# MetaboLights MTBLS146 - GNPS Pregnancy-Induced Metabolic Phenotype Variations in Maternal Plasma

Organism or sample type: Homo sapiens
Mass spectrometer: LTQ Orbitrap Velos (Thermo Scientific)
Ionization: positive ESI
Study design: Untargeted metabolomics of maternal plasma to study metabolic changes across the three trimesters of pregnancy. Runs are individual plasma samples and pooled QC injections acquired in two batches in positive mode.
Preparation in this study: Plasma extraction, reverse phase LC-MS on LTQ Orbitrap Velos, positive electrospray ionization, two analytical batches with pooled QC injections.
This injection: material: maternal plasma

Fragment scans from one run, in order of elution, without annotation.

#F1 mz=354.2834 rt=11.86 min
# 33-100%
103.0854 175.1203
# 8-33%
337.2278

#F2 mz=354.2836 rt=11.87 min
# 33-100%
103.1109 175.1078
# 8-33%
337.2197

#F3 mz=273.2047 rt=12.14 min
# 33-100%
143.0945 161.0626
# 8-33%
241.2657
# 0-8%
129.1205 215.1525 227.2011 228.1653 229.2002 230.1967

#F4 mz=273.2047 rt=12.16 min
# 33-100%
143.0792 161.0853
# 8-33%
241.1324
# 0-8%
129.0405 215.1670 216.2381 227.1180 228.2086 229.1242 230.1115

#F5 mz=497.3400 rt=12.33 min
# 33-100%
478.6644
# 8-33%
479.3915

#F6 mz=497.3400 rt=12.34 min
# 33-100%
479.4115
# 8-33%
185.1003

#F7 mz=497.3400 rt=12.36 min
# 33-100%
184.0758 478.3396 479.3037
# 0-8%
185.0205

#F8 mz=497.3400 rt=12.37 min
# 33-100%
184.1179 478.4700 479.4054
# 0-8%
185.1026

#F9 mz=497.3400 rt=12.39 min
# 33-100%
478.5250 479.3605
# 8-33%
184.0807

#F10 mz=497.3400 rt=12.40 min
# 33-100%
478.5703
# 8-33%
184.1046 479.3697

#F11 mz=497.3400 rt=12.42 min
# 33-100%
184.1320 478.4468 479.3997
# 0-8%
185.1042

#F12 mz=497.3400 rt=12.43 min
# 33-100%
184.1022 479.4310
# 0-8%
185.0957
